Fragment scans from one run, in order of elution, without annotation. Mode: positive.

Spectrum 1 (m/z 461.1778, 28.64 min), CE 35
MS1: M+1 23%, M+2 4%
<pre>
166.975	100
314.073	5
</pre>

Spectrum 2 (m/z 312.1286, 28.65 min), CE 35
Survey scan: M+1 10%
<pre>
104.963	3
231.118	21
248.850	9
259.018	5
276.883	100
</pre>

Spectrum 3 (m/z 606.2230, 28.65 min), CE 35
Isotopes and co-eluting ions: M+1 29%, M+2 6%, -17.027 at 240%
<pre>
212.967	17
316.111	12
345.198	10
354.302	8
375.029	25
377.240	12
380.706	9
388.151	24
392.793	27
393.453	22
399.860	11
410.801	100
425.485	11
456.983	11
481.524	9
514.299	16
515.390	28
520.265	37
526.299	16
540.357	12
542.292	18
544.102	16
562.448	14
569.551	9
583.439	25
587.558	39
588.389	48
597.691	30
</pre>

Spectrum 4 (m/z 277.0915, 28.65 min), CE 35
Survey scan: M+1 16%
<pre>
126.922	42
177.132	3
187.029	6
189.054	3
213.136	3
217.153	5
230.998	100
235.221	37
241.066	7
249.195	7
259.035	64
</pre>

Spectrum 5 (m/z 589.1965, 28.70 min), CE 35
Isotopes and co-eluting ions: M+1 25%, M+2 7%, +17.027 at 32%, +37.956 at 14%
<pre>
276.816	28
297.267	23
331.041	16
338.401	19
345.320	31
367.278	30
389.181	25
407.416	59
425.224	50
431.247	18
442.904	56
457.252	100
458.282	38
459.442	28
461.270	17
462.288	23
473.411	34
502.133	32
505.994	46
525.044	25
541.541	22
542.669	26
552.085	32
561.528	21
570.268	21
571.429	96
576.381	32
579.320	53
</pre>

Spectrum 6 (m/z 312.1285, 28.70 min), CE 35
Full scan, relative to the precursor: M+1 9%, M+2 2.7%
<pre>
231.010	25
249.016	8
259.106	5
276.849	100
</pre>

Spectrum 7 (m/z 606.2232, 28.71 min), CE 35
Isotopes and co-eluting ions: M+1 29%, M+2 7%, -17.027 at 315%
<pre>
248.892	41
267.108	24
332.706	18
346.101	34
357.695	35
380.136	26
393.090	19
395.247	33
410.156	46
410.938	58
412.406	30
423.383	23
429.311	30
459.148	64
472.203	48
474.503	64
484.328	20
489.323	25
492.058	43
537.138	40
539.417	22
545.398	20
561.438	28
577.577	37
587.377	100
588.475	46
591.440	30
596.980	17
</pre>

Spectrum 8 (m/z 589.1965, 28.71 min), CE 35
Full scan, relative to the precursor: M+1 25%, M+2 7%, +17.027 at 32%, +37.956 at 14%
<pre>
254.944	31
312.754	38
336.991	58
340.986	29
348.833	26
355.108	56
442.016	74
442.775	92
455.281	19
458.256	20
459.214	86
459.918	50
461.377	27
462.226	53
463.672	23
473.408	67
474.662	21
481.428	29
492.347	38
502.999	34
518.467	25
524.500	53
543.289	19
553.206	23
567.387	23
571.429	85
572.330	100
580.311	63
</pre>

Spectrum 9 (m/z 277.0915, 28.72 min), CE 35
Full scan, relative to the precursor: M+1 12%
<pre>
108.968	4
126.985	40
155.033	4
172.994	4
187.012	5
212.981	4
230.915	100
235.154	42
249.118	4
259.133	53
268.100	4
</pre>

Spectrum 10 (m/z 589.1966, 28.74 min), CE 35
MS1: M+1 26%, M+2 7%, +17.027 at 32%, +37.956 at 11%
<pre>
182.997	45
218.179	13
229.753	18
285.226	16
319.234	16
321.375	23
345.253	34
399.290	18
414.222	72
419.399	14
426.400	11
441.078	14
441.684	22
443.195	13
455.246	28
457.492	60
459.257	35
471.735	16
477.838	21
502.957	81
526.116	14
535.681	13
543.247	37
545.387	17
571.257	49
572.229	100
573.208	33
581.009	22
</pre>

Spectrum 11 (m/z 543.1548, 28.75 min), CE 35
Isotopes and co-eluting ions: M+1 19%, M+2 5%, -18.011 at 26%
<pre>
166.998	8
231.060	9
233.049	9
309.111	11
318.953	16
337.060	63
345.158	14
352.986	12
395.186	8
403.031	7
409.143	10
411.059	8
413.058	61
422.373	15
443.193	13
445.496	7
474.395	7
475.992	9
478.316	22
479.469	23
481.367	12
482.958	9
486.470	8
497.073	25
499.061	21
520.972	8
525.130	100
534.416	18
</pre>

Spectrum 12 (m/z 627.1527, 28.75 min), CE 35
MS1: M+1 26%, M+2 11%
<pre>
349.037	12
497.064	12
539.218	100
583.144	12
608.010	4
609.196	5
</pre>

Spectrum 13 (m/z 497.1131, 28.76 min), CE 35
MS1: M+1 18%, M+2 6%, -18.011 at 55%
<pre>
231.078	4
319.138	25
320.191	33
321.220	18
335.188	10
356.855	4
391.102	3
432.126	4
443.084	5
453.172	6
455.271	10
460.919	25
478.499	22
479.168	100
481.174	7
488.529	3
</pre>

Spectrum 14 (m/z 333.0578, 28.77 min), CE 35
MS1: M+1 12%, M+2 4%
<pre>
108.880	3
134.969	4
171.031	8
172.965	4
174.964	13
183.043	3
203.173	4
211.171	12
216.814	13
229.171	3
241.062	4
243.031	3
254.891	7
256.989	5
260.250	7
271.322	7
273.165	4
279.027	6
286.143	5
287.284	14
289.144	100
292.269	10
297.082	9
313.852	3
315.193	81
323.863	4
</pre>

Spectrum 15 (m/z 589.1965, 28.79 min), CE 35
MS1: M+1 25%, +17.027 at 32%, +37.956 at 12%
<pre>
197.175	17
231.091	25
260.276	32
295.023	19
389.292	25
408.818	28
418.459	22
420.904	22
427.285	34
443.169	72
457.048	47
459.890	33
462.133	28
463.330	43
478.887	28
484.230	45
526.585	19
539.602	23
544.747	19
546.565	23
552.791	29
554.310	44
559.504	34
571.530	100
572.337	78
573.360	46
580.812	77
581.884	50
</pre>

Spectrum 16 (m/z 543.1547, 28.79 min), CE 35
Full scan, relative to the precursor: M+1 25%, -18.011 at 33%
<pre>
231.015	8
233.124	9
295.134	10
308.953	7
314.355	9
333.261	6
335.265	6
337.061	27
345.240	7
362.934	11
366.144	10
367.317	18
381.219	6
395.865	13
411.110	9
412.144	6
413.127	28
443.172	7
460.844	18
476.952	8
479.007	27
487.799	9
496.926	28
499.139	9
507.471	12
519.788	9
523.415	9
525.045	100
</pre>

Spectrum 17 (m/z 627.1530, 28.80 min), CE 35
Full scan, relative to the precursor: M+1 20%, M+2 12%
<pre>
289.237	5
331.118	6
349.144	9
479.077	3
497.324	16
539.178	100
582.640	4
608.849	4
</pre>

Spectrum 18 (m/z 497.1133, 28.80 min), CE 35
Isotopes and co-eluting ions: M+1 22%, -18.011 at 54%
<pre>
289.015	5
311.105	3
312.138	4
319.270	16
320.238	53
321.179	23
333.148	4
335.256	8
349.159	11
349.780	3
357.253	5
367.161	6
433.040	6
442.977	3
451.068	4
455.171	5
460.988	26
464.820	3
479.006	100
488.278	4
</pre>

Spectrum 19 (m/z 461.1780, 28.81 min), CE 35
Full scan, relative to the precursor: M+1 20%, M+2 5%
<pre>
167.010	100
168.028	5
291.235	5
314.231	43
438.161	6
</pre>

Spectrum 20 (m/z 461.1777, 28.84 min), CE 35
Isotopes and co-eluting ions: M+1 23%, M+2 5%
<pre>
166.084	6
167.025	100
168.030	73
292.203	4
296.307	4
315.188	5
414.993	3
443.268	5
444.236	5
</pre>

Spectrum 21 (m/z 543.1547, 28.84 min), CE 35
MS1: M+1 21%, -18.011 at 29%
<pre>
166.856	9
295.003	8
309.121	11
337.103	36
345.352	11
367.238	9
381.161	22
388.845	9
395.116	6
409.265	16
411.944	8
413.103	37
414.926	6
443.309	7
449.336	12
454.674	11
457.749	6
460.447	10
461.918	10
466.842	14
477.830	38
479.221	13
496.795	22
499.224	13
511.034	11
524.306	41
525.156	100
535.041	12
</pre>

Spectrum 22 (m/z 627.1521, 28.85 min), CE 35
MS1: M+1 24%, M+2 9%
<pre>
331.242	4
349.076	8
497.114	14
539.219	100
583.170	3
609.289	6
</pre>

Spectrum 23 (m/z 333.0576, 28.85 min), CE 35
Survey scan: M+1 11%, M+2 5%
<pre>
108.958	5
113.027	4
171.010	18
189.030	5
199.057	13
217.085	6
221.088	3
225.178	3
233.220	4
243.139	5
245.264	7
247.125	9
249.102	4
256.919	11
271.335	5
278.825	4
280.690	9
287.205	8
289.073	100
297.108	7
315.150	58
317.822	19
320.939	4
</pre>

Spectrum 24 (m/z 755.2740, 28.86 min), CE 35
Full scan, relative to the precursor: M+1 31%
<pre>
231.181	14
299.005	46
322.111	40
333.077	34
343.232	22
365.222	35
380.829	43
383.133	27
392.693	32
443.098	49
447.042	27
461.532	15
465.194	33
501.181	17
505.295	99
533.293	55
547.213	53
579.758	22
625.236	86
635.207	42
690.916	18
700.147	100
719.056	46
719.658	15
737.300	34
738.512	27
</pre>

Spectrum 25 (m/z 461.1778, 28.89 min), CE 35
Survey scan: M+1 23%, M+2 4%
<pre>
166.979	100
168.076	42
269.252	3
314.362	36
315.125	3
</pre>

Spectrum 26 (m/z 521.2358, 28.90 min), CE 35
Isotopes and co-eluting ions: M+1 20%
<pre>
167.086	100
299.139	4
503.427	4
</pre>

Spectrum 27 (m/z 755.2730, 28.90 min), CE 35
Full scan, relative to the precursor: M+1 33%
<pre>
237.086	14
320.853	10
391.345	17
410.821	49
413.318	48
431.309	66
452.876	14
461.367	23
471.301	18
501.306	8
509.202	56
563.280	16
570.383	9
572.726	24
578.479	16
593.189	52
608.427	21
620.934	7
621.622	27
641.311	55
724.099	86
737.281	100
</pre>

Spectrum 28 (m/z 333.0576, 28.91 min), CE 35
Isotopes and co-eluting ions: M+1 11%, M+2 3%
<pre>
168.989	7
171.119	20
184.808	24
201.219	9
202.766	12
211.257	15
217.092	6
219.069	4
226.124	7
243.083	8
245.201	4
247.188	12
254.218	4
257.141	6
260.327	4
261.088	7
272.975	7
275.091	4
287.271	32
289.099	100
291.987	6
295.253	13
297.148	10
300.210	21
304.354	7
311.916	4
315.291	73
324.138	17
</pre>

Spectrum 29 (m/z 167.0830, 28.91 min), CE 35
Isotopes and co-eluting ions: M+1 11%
<pre>
120.979	100
148.998	6
</pre>

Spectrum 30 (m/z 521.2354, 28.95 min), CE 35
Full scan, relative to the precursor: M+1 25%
<pre>
167.068	100
299.071	5
</pre>

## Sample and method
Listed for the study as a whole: Petroselinum crispum, blank sample
MS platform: LTQ-FT (Thermo Fisher Scientific)
Sample: organism: Petroselinum crispum; tissue: shoot; treatment: cultivation shelf grown, 15N labeled
Data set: LC-MS analysis of parsley
Repository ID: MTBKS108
